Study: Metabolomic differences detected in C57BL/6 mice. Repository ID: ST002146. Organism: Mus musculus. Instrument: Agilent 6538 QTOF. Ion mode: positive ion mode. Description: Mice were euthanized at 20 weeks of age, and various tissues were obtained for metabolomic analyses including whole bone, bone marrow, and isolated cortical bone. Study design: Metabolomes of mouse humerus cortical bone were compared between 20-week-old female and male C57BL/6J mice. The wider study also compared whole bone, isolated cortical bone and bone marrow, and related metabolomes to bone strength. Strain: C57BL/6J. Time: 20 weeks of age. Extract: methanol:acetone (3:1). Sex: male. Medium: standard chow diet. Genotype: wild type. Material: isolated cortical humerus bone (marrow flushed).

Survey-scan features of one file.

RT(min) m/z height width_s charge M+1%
4.25 847.867 4.9e3 19 - -
4.25 152.115 4.2e3 33 - -
4.25 376.201 3.4e3 8 - -
4.25 429.041 3.1e3 15 - -
4.25 638.367 2.7e3 10 2 101
4.25 198.125 2.5e3 26 - -
4.25 338.247 2.3e3 12 - -
4.25 1141.857 2.2e3 15 - -
4.25 955.876 1.5e3 12 - -
4.27 658.888 1.0e4 26 1 21
4.27 511.893 8.7e3 26 - -
4.27 707.986 8.5e3 14 - -
4.27 170.986 7.0e3 30 - -
4.27 767.927 6.4e3 25 1 35
4.27 513.893 4.1e3 23 - -
4.27 413.063 3.7e3 22 - -
4.27 400.021 3.7e3 8 - -
4.27 127.020 3.7e3 15 - -
4.27 1039.938 3.2e3 22 - -
4.27 821.858 3.1e3 25 - -
4.27 693.019 2.6e3 8 - -
4.27 823.853 2.0e3 14 - -
4.27 895.943 1.9e3 15 - -
4.27 1041.934 1.9e3 20 - -
4.27 509.150 1.8e3 14 - -
4.27 1117.848 1.8e3 12 - -
4.27 940.897 1.8e3 12 - -
4.27 1143.856 1.8e3 15 - -
4.27 391.084 1.7e3 14 - -
4.27 633.368 1.7e3 5 - -
4.27 1172.953 1.6e3 11 - -
4.29 670.041 1.1e4 11 - -
4.29 729.974 1.1e4 23 - -
4.29 588.985 9.8e3 12 1 23
4.29 560.991 9.3e3 8 - -
4.29 805.885 8.8e3 19 - -
4.29 914.923 8.8e3 23 1 33
4.29 480.948 7.3e3 22 - -
4.29 620.931 7.2e3 23 - -
4.29 257.114 6.9e3 11 - -
4.29 952.880 6.8e3 19 1 28
4.29 714.004 6.7e3 8 - -
4.29 1023.964 4.0e3 16 1 42
4.29 1061.922 3.9e3 18 1 44
4.29 930.896 3.8e3 25 - -
4.29 1045.945 3.7e3 15 - -
4.29 1099.873 3.6e3 26 - -
4.29 1230.894 3.3e3 16 - -
4.29 1170.957 2.7e3 18 - -
4.29 626.072 2.5e3 7 - -
4.29 1208.912 2.4e3 15 - -
4.29 1192.944 2.3e3 14 - -
4.29 1115.844 2.2e3 15 - -
4.29 789.042 2.2e3 5 - -
4.29 632.152 2.2e3 7 - -
4.29 376.046 1.9e3 8 - -
4.29 896.942 1.8e3 10 - -
4.29 837.000 1.7e3 5 - -
4.32 876.970 1.2e4 22 1 29
4.32 751.955 9.9e3 23 1 24
4.32 898.950 9.7e3 23 1 30
4.32 137.106 9.4e3 37 - -
4.32 310.965 9.3e3 16 - -
4.32 860.996 7.9e3 19 1 30
4.32 882.974 7.0e3 19 1 34
4.32 904.956 6.6e3 16 1 42
4.32 422.003 6.0e3 11 - -
4.32 1083.902 5.7e3 18 1 39
4.32 745.950 5.4e3 23 - -
4.32 1067.926 4.8e3 18 1 45
4.32 1186.930 3.0e3 15 1 60
4.32 688.011 2.9e3 12 - -
4.32 1101.872 2.6e3 16 - -
4.32 1023.094 2.5e3 5 - -
4.32 970.852 2.5e3 16 - -
4.32 1224.888 2.4e3 15 - -
4.32 1077.892 2.3e3 15 - -
4.32 958.013 2.3e3 5 - -
4.32 1047.938 2.1e3 15 - -
4.32 1214.919 2.1e3 16 - -
4.32 918.915 1.9e3 7 - -
4.32 857.981 1.8e3 5 - -
4.32 737.973 1.8e3 14 - -
4.32 687.008 1.7e3 5 - -
4.32 1377.888 1.7e3 12 - -
4.32 1216.909 1.7e3 7 - -
4.32 1079.888 1.7e3 10 - -
4.32 924.920 1.7e3 10 - -
4.34 481.940 1.3e4 26 - -
4.34 807.880 4.8e3 20 - -
4.34 437.983 4.6e3 11 - -
4.34 317.978 4.4e3 29 - -
4.34 978.890 3.8e3 19 - -
4.34 686.899 3.5e3 20 - -
4.34 366.896 3.4e3 30 - -
4.34 980.887 3.1e3 18 - -
4.34 968.852 3.0e3 26 - -
4.34 1246.868 2.9e3 15 - -
4.34 569.002 2.9e3 18 - -
4.34 267.073 2.9e3 18 - -
